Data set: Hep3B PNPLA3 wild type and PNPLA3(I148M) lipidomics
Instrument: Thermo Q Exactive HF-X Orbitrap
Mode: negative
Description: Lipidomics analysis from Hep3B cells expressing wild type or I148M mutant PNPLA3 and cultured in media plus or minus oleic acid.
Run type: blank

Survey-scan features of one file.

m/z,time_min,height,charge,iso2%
297.162,18.96,2.7e4,-,-
815.563,18.96,2.6e4,-,-
280.967,18.96,2.4e4,-,-
679.550,18.98,3.3e4,-,-
340.203,18.98,3.0e4,-,-
724.687,18.98,2.7e4,-,-
212.999,18.98,2.4e4,-,-
530.311,18.98,2.3e4,-,-
685.506,18.98,2.3e4,-,-
407.169,18.98,2.2e4,-,-
557.502,18.98,2.1e4,-,-
204.970,18.99,3.6e4,-,-
529.472,18.99,2.3e4,-,-
713.538,18.99,2.1e4,-,-
681.613,18.99,2.1e4,-,-
967.845,19.01,5.0e4,-,-
285.207,19.01,3.0e4,-,-
300.920,19.01,2.5e4,-,-
768.707,19.01,2.2e4,-,-
542.486,19.02,3.0e4,-,-
677.648,19.02,2.4e4,-,-
257.176,19.02,2.3e4,-,-
1017.836,19.04,4.2e4,-,-
430.928,19.04,4.0e4,-,-
592.576,19.04,3.7e4,-,-
486.423,19.04,3.3e4,-,-
540.906,19.04,3.2e4,-,-
299.980,19.04,2.7e4,-,-
608.893,19.04,2.7e4,-,-
691.663,19.04,2.4e4,-,-
313.078,19.05,7.4e4,-,-
514.455,19.05,3.2e4,-,-
572.924,19.05,2.8e4,-,-
210.916,19.05,2.6e4,-,-
364.880,19.05,2.6e4,-,-
722.588,19.05,2.5e4,-,-
410.952,19.07,3.0e4,-,-
398.372,19.07,2.8e4,-,-
369.338,19.07,2.2e4,-,-
582.554,19.07,2.2e4,-,-
216.981,19.08,2.1e4,-,-
606.592,19.10,4.6e4,-,-
647.559,19.10,3.7e4,-,-
333.938,19.10,3.1e4,-,-
412.388,19.10,2.8e4,-,-
313.238,19.12,3.0e4,-,-
609.609,19.12,2.8e4,-,-
239.129,19.12,2.4e4,-,-
302.830,19.13,2.9e4,-,-
497.458,19.13,2.2e4,-,-
675.592,19.14,2.9e4,-,-
201.940,19.14,2.8e4,-,-
706.717,19.14,2.8e4,-,-
204.041,19.14,2.0e4,-,-
770.574,19.16,5.6e4,-,-
294.982,19.16,3.1e4,-,-
1079.859,19.16,2.8e4,-,-
290.866,19.16,2.2e4,-,-
604.872,19.17,4.4e4,-,-
384.921,19.17,3.2e4,-,-
633.544,19.17,2.6e4,-,-
623.625,19.17,2.6e4,-,-
735.614,19.17,2.6e4,-,-
295.952,19.17,2.4e4,-,-
625.578,19.19,3.6e4,-,-
692.856,19.19,3.3e4,-,-
649.618,19.19,3.1e4,-,-
435.894,19.19,3.1e4,-,-
621.587,19.19,2.8e4,-,-
464.954,19.19,2.7e4,-,-
557.503,19.19,2.0e4,-,-
248.890,19.21,5.7e4,-,-
688.958,19.21,4.0e4,-,-
716.616,19.22,4.0e4,-,-
648.514,19.22,3.6e4,-,-
795.588,19.22,3.5e4,-,-
215.129,19.22,2.9e4,-,-
514.454,19.22,2.8e4,-,-
568.540,19.22,2.2e4,-,-
567.563,19.23,5.0e4,-,-
407.169,19.23,2.4e4,-,-
296.893,19.25,4.1e4,-,-
724.874,19.25,3.3e4,-,-
522.915,19.25,2.7e4,-,-
648.638,19.25,2.7e4,-,-
645.151,19.25,2.7e4,-,-
469.426,19.25,2.2e4,-,-
696.658,19.27,3.2e4,-,-
845.597,19.27,2.3e4,-,-
657.475,19.28,4.0e4,-,-
591.572,19.30,6.8e4,-,-
314.112,19.30,3.5e4,-,-
553.502,19.30,3.3e4,-,-
336.942,19.30,3.0e4,-,-
513.433,19.30,2.7e4,-,-
547.404,19.30,2.4e4,-,-
437.400,19.30,2.0e4,-,-
633.619,19.31,6.6e4,-,-
581.138,19.31,2.2e4,-,-
1294.127,19.33,6.3e4,1,-
609.583,19.33,5.9e4,-,-
637.642,19.33,2.6e4,-,-
233.154,19.33,2.1e4,-,-
369.337,19.34,2.8e4,-,-
250.109,19.34,2.6e4,-,-
566.903,19.34,2.6e4,-,-
362.941,19.36,5.1e4,-,-
665.646,19.36,4.3e4,-,-
684.660,19.36,3.6e4,-,-
362.876,19.36,3.2e4,-,-
1018.841,19.36,2.3e4,-,-
313.078,19.37,7.4e4,-,-
628.597,19.37,4.1e4,-,-
735.724,19.37,3.6e4,-,-
708.696,19.37,3.5e4,-,-
215.005,19.37,3.0e4,-,-
764.608,19.37,3.0e4,-,-
609.609,19.37,2.9e4,-,-
773.642,19.37,2.8e4,-,-
732.624,19.39,3.6e4,-,-
299.259,19.39,3.5e4,-,-
691.664,19.39,2.5e4,-,-
540.905,19.39,2.4e4,-,-
610.587,19.40,3.2e4,-,-
620.607,19.40,2.8e4,-,-
595.594,19.41,5.4e4,-,-
230.986,19.41,3.4e4,-,-
228.963,19.41,3.3e4,-,-
1044.858,19.41,3.2e4,-,-
572.924,19.41,3.1e4,-,-
285.909,19.41,2.8e4,-,-
248.980,19.41,2.6e4,-,-
243.160,19.43,4.3e4,-,-
653.609,19.43,3.3e4,-,-
613.565,19.43,2.7e4,-,-
650.517,19.45,5.0e4,-,-
326.188,19.45,4.0e4,-,-
527.448,19.45,2.7e4,-,-
275.077,19.45,2.7e4,-,-
645.151,19.45,2.6e4,-,-
674.936,19.45,2.5e4,-,-
302.833,19.45,2.3e4,-,-
542.487,19.45,2.0e4,-,-
585.535,19.46,2.8e4,-,-
371.009,19.46,2.8e4,-,-
262.976,19.46,2.6e4,-,-
484.929,19.46,2.2e4,-,-
300.920,19.48,3.9e4,-,-
637.641,19.48,3.0e4,-,-
510.881,19.49,3.6e4,-,-
1592.375,19.50,5.5e4,1,-
773.642,19.50,4.1e4,-,-
277.145,19.50,3.4e4,-,-
371.901,19.50,3.1e4,-,-
412.388,19.50,2.5e4,-,-
497.458,19.50,2.2e4,-,-
648.639,19.52,2.7e4,-,-
247.819,19.52,2.5e4,-,-
1063.863,19.54,7.0e4,1,-
302.828,19.54,3.1e4,-,-
690.686,19.54,2.3e4,-,-
472.082,19.54,2.3e4,-,-
285.207,19.55,2.6e4,-,-
239.129,19.55,2.0e4,-,-
313.238,19.57,3.9e4,-,-
226.911,19.57,3.3e4,-,-
328.904,19.57,3.0e4,-,-
359.071,19.57,2.9e4,-,-
596.571,19.58,3.3e4,-,-
1013.873,19.58,3.0e4,-,-
770.960,19.58,2.9e4,-,-
271.228,19.58,2.9e4,-,-
297.059,19.58,2.7e4,-,-
675.542,19.60,5.7e4,1,-
761.604,19.60,5.4e4,-,-
1018.840,19.60,3.9e4,-,-
465.431,19.60,2.4e4,-,-
557.502,19.60,2.2e4,-,-
248.886,19.61,5.5e4,-,-
758.651,19.61,2.7e4,-,-
229.108,19.61,2.7e4,-,-
386.940,19.61,2.6e4,-,-
1294.125,19.63,5.7e4,-,-
313.078,19.63,4.3e4,-,-
1007.898,19.63,3.6e4,-,-
398.372,19.63,3.0e4,-,-
646.857,19.63,3.0e4,-,-
651.658,19.63,2.9e4,-,-
272.019,19.63,2.4e4,-,-
685.587,19.64,2.6e4,-,-
716.616,19.66,3.9e4,-,-
369.337,19.66,3.2e4,-,-
482.336,19.66,2.4e4,-,-
674.935,19.67,3.6e4,-,-
364.880,19.67,3.5e4,-,-
621.476,19.67,2.9e4,-,-
692.857,19.67,2.7e4,-,-
598.550,19.67,2.3e4,-,-
201.940,19.67,2.0e4,-,-
277.145,19.69,2.6e4,-,-
249.033,19.70,5.6e4,-,-
705.575,19.70,3.7e4,-,-
333.938,19.70,3.6e4,-,-
629.443,19.70,3.4e4,-,-
677.649,19.70,3.0e4,-,-
407.169,19.70,2.8e4,-,-
228.994,19.70,2.3e4,-,-
571.476,19.72,3.2e4,-,-
340.203,19.72,2.8e4,-,-
226.911,19.73,2.7e4,-,-
239.129,19.75,3.1e4,-,-
228.963,19.75,2.4e4,-,-
404.929,19.75,2.4e4,-,-
688.957,19.76,3.9e4,-,-
469.426,19.76,3.1e4,-,-
242.995,19.78,5.8e4,-,-
248.890,19.78,5.1e4,-,-
672.860,19.78,3.4e4,-,-
285.909,19.78,3.0e4,-,-
767.749,19.78,2.9e4,-,-
248.980,19.78,2.5e4,-,-
231.925,19.78,2.5e4,-,-
674.934,19.79,3.6e4,-,-
634.623,19.79,3.4e4,-,-
656.629,19.81,4.7e4,-,-
620.607,19.81,4.4e4,-,-
302.832,19.81,3.2e4,-,-
570.517,19.81,3.0e4,-,-
474.287,19.81,2.9e4,-,-
300.920,19.81,2.7e4,-,-
781.608,19.82,3.9e4,-,-
717.714,19.82,3.5e4,-,-
647.560,19.82,3.3e4,-,-
1363.115,19.84,3.3e4,-,-
705.575,19.84,3.1e4,-,-
484.445,19.84,2.9e4,-,-
233.155,19.84,2.5e4,-,-
272.019,19.84,2.3e4,-,-
214.236,19.85,7.2e4,-,-
249.029,19.85,4.2e4,-,-
486.003,19.85,3.6e4,-,-
326.973,19.85,2.7e4,-,-
333.938,19.85,2.3e4,-,-
239.060,19.87,7.2e4,-,-
248.948,19.87,4.7e4,-,-
676.546,19.87,3.3e4,-,-
250.109,19.87,2.8e4,-,-
248.984,19.87,2.2e4,-,-
280.899,19.88,2.3e4,-,-
472.917,19.88,2.1e4,-,-
280.967,19.88,2.1e4,-,-
315.254,19.90,3.7e4,-,-
557.503,19.90,3.1e4,-,-
705.680,19.90,3.0e4,-,-
520.933,19.90,2.9e4,-,-
581.138,19.90,2.4e4,-,-
646.858,19.90,2.2e4,-,-
638.593,19.91,3.6e4,-,-
229.108,19.91,2.7e4,-,-
210.916,19.91,2.6e4,-,-
493.463,19.91,2.6e4,-,-
703.698,19.94,4.2e4,-,-
229.144,19.96,3.0e4,-,-
453.014,19.96,2.8e4,-,-
647.635,19.97,6.0e4,-,-
336.942,19.97,2.5e4,-,-
313.238,19.99,2.9e4,-,-
540.906,19.99,2.7e4,-,-
464.955,19.99,2.2e4,-,-
231.985,19.99,2.0e4,-,-
619.604,20.00,6.0e4,-,-
207.088,20.00,3.8e4,-,-
713.538,20.00,3.0e4,-,-
401.926,20.00,2.3e4,-,-
637.616,20.02,5.2e4,-,-
430.928,20.02,2.8e4,-,-
823.814,20.02,2.4e4,-,-
328.981,20.02,2.4e4,-,-
328.903,20.02,2.3e4,-,-
721.588,20.03,5.7e4,-,-
728.604,20.03,3.3e4,-,-
371.901,20.05,3.5e4,-,-
685.506,20.05,3.1e4,-,-
795.588,20.05,3.0e4,-,-
227.967,20.06,2.7e4,-,-
274.088,20.06,2.1e4,-,-
585.534,20.06,2.0e4,-,-
288.936,20.08,3.8e4,-,-
294.982,20.08,3.0e4,-,-
280.898,20.08,2.9e4,-,-
623.626,20.09,5.0e4,-,-
703.573,20.09,3.2e4,-,-
271.228,20.09,2.8e4,-,-
646.857,20.09,2.7e4,-,-
216.981,20.09,2.6e4,-,-
215.092,20.11,2.9e4,-,-
588.475,20.11,2.0e4,-,-
412.388,20.12,3.5e4,-,-
770.961,20.12,3.1e4,-,-
239.129,20.12,3.1e4,-,-
204.041,20.12,2.9e4,-,-
226.911,20.12,2.8e4,-,-
692.856,20.12,2.6e4,-,-
482.336,20.12,2.5e4,-,-
213.113,20.12,2.3e4,-,-
712.691,20.14,4.1e4,-,-
497.439,20.14,3.4e4,-,-
609.584,20.14,3.0e4,-,-
675.590,20.14,2.7e4,-,-
553.502,20.15,4.3e4,-,-
762.780,20.15,3.5e4,-,-
215.129,20.15,3.4e4,-,-
527.448,20.15,3.3e4,-,-
224.999,20.15,2.2e4,-,-
1007.898,20.17,4.0e4,-,-
525.452,20.17,2.6e4,-,-
634.623,20.18,3.7e4,-,-
243.947,20.18,2.5e4,-,-
691.666,20.18,2.5e4,-,-
297.059,20.20,4.1e4,-,-
648.639,20.20,3.9e4,-,-
775.791,20.20,3.2e4,-,-
398.372,20.20,2.9e4,-,-
247.819,20.20,2.9e4,-,-
758.650,20.20,2.9e4,-,-
724.691,20.20,2.6e4,-,-
210.916,20.20,2.3e4,-,-
439.888,20.21,2.5e4,-,-
330.036,20.23,3.0e4,-,-
359.071,20.23,2.8e4,-,-
705.680,20.23,2.5e4,-,-
570.518,20.23,2.4e4,-,-
506.982,20.24,3.8e4,-,-
317.966,20.24,3.1e4,-,-
731.730,20.24,3.0e4,-,-
615.503,20.24,3.0e4,-,-
465.431,20.24,3.0e4,-,-
625.577,20.26,4.2e4,-,-
665.646,20.26,4.2e4,-,-
362.876,20.26,3.1e4,-,-
201.940,20.26,2.7e4,-,-
229.108,20.27,2.3e4,-,-
317.951,20.29,2.6e4,-,-
249.035,20.30,5.4e4,-,-
248.949,20.30,4.3e4,-,-
650.870,20.30,3.1e4,-,-
764.609,20.30,2.8e4,-,-
522.915,20.30,2.5e4,-,-
309.172,20.30,2.4e4,-,-
541.464,20.30,2.3e4,-,-
621.476,20.30,2.2e4,-,-
521.494,20.30,2.2e4,-,-
653.609,20.32,4.4e4,-,-
763.754,20.32,4.1e4,-,-
472.082,20.32,2.7e4,-,-
242.176,20.33,6.0e4,-,-
685.506,20.33,3.7e4,-,-
646.857,20.33,3.4e4,-,-
471.387,20.33,3.3e4,-,-
795.589,20.33,3.1e4,-,-
1018.840,20.33,2.5e4,-,-
555.478,20.33,2.4e4,-,-
719.695,20.33,2.4e4,-,-
242.498,20.33,2.2e4,-,-
285.909,20.33,2.2e4,-,-
248.945,20.35,6.3e4,-,-
248.888,20.35,5.8e4,-,-
333.938,20.35,4.5e4,-,-
469.426,20.35,2.6e4,-,-
328.904,20.35,2.4e4,-,-
329.233,20.36,4.2e4,-,-
212.965,20.36,2.4e4,-,-
302.831,20.38,3.4e4,-,-
662.654,20.38,3.1e4,-,-
372.901,20.38,3.1e4,-,-
795.781,20.38,2.9e4,-,-
652.634,20.39,5.2e4,-,-
624.869,20.39,4.1e4,-,-
248.980,20.39,2.5e4,-,-
257.139,20.39,2.1e4,-,-
778.637,20.40,3.8e4,-,-
665.647,20.40,3.6e4,-,-
527.449,20.40,3.1e4,-,-
228.994,20.40,2.3e4,-,-
214.238,20.42,4.7e4,-,-
230.986,20.42,3.1e4,-,-
571.476,20.42,3.0e4,-,-
581.138,20.42,2.9e4,-,-
717.611,20.42,2.9e4,-,-
229.108,20.42,2.1e4,-,-
629.443,20.44,4.0e4,-,-
640.912,20.44,3.3e4,-,-
275.076,20.44,3.1e4,-,-
396.967,20.44,2.4e4,-,-
812.585,20.44,2.3e4,-,-
684.660,20.45,4.9e4,-,-
705.574,20.45,3.8e4,-,-
745.744,20.45,3.0e4,-,-
364.880,20.47,3.6e4,-,-
770.961,20.47,3.1e4,-,-
